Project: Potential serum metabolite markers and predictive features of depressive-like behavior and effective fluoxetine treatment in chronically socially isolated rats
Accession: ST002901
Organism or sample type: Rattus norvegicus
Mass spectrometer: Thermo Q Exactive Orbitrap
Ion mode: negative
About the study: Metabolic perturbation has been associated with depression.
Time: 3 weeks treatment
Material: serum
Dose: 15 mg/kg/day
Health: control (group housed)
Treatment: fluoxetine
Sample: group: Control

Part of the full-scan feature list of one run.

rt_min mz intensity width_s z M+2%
1.30 215.130 1.3e5 10 - -
1.30 183.103 1.1e5 20 - -
1.30 237.114 6.8e4 14 - -
1.30 208.066 5.2e4 14 - -
1.30 253.144 4.1e4 10 - -
1.30 239.129 3.8e4 17 - -
1.30 63.993 3.3e4 17 - -
1.30 117.930 2.4e4 20 - -
1.30 140.988 2.4e4 14 - -
1.30 412.198 2.2e4 14 - -
1.30 62.985 1.4e4 14 - -
1.30 380.174 1.0e4 14 - -
1.36 199.135 4.9e5 17 - -
1.36 201.114 4.5e5 13 - -
1.36 143.072 3.4e5 10 - -
1.36 351.218 3.2e5 13 - -
1.36 225.114 2.0e5 13 - -
1.36 163.041 1.9e5 26 - -
1.36 199.098 1.8e5 13 - -
1.36 375.218 1.4e5 13 - -
1.36 227.130 1.2e5 13 - -
1.36 430.208 9.5e4 10 - -
1.36 387.194 8.8e4 17 - -
1.36 125.098 7.7e4 13 - -
1.36 152.036 6.1e4 17 - -
1.36 403.189 5.6e4 13 - -
1.36 204.031 5.1e4 13 - -
1.36 269.139 4.9e4 13 - -
1.36 255.124 3.2e4 20 - -
1.36 297.171 2.1e4 17 - -
1.41 135.046 3.7e5 7 - -
1.41 367.213 2.4e5 10 - -
1.41 215.074 2.2e5 17 - -
1.41 437.291 2.1e5 10 - -
1.41 197.083 9.0e4 10 - -
1.41 271.999 7.0e4 13 - -
1.41 447.315 7.0e4 10 - -
1.41 241.145 5.1e4 10 - -
1.41 194.083 4.8e4 13 - -
1.41 134.001 3.5e4 13 - -
1.41 94.006 3.4e4 17 - -
1.41 257.140 3.3e4 10 - -
1.47 134.866 1.7e5 39 - -
1.47 387.100 1.1e5 26 - -
1.47 136.864 8.1e4 33 - -
1.52 188.093 2.9e5 16 - -
1.52 132.869 2.6e5 33 - -
1.58 135.031 5.4e5 10 - -
1.58 156.068 4.7e5 13 - -
1.58 121.031 3.7e5 13 - -
1.58 157.051 3.5e5 16 - -
1.58 143.036 2.5e5 16 - -
1.58 128.037 2.5e5 19 - -
1.58 231.088 2.2e5 13 - -
1.58 197.808 2.2e5 19 - -
1.58 160.898 2.0e5 16 - -
1.58 162.983 1.8e5 16 - -
1.58 162.895 1.8e5 13 - -
1.58 171.067 1.6e5 26 - -
1.58 195.811 1.4e5 29 - -
1.58 241.108 1.3e5 13 - -
1.63 120.902 3.8e5 16 - -
1.63 173.046 1.6e5 10 - -
1.63 113.026 1.5e5 26 - -
1.63 215.093 1.5e5 23 - -
1.63 72.994 9.2e4 23 - -
1.68 230.104 3.4e5 20 - -
1.68 85.030 3.1e5 23 - -
1.74 160.062 3.8e5 10 - -
1.74 245.049 3.7e5 13 - -
1.74 267.108 3.6e5 13 - -
1.74 142.052 1.7e5 19 - -
1.74 83.025 1.0e5 26 - -
1.79 265.075 2.9e5 13 - -
1.79 293.106 2.7e5 10 - -
1.79 188.950 2.3e5 23 - -
1.79 231.068 1.9e5 13 - -
1.79 130.024 1.1e5 13 - -
1.85 216.088 3.6e5 10 - -
1.85 389.091 2.6e5 13 - -
1.85 337.039 1.7e5 13 - -
1.85 101.025 1.5e5 13 - -
1.85 100.935 1.5e5 43 - -
1.85 164.036 1.0e5 16 - -
1.85 251.096 1.0e5 13 - -
1.85 115.922 6.6e4 23 - -
1.90 321.044 5.2e5 13 - -
1.90 161.046 4.6e5 13 - -
1.90 159.031 8.2e4 20 - -
1.90 164.987 4.8e4 16 - -
1.96 115.005 2.3e5 10 - -
1.96 429.195 2.1e5 13 - -
1.96 231.033 2.0e5 16 - -
1.96 207.013 2.0e5 10 - -
1.96 289.038 1.1e5 10 - -
1.96 219.051 6.8e4 16 - -
1.96 886.552 5.0e4 26 - -
2.01 192.982 4.8e5 13 - -
2.01 152.987 3.4e5 10 - -
2.01 247.028 2.8e5 16 - -
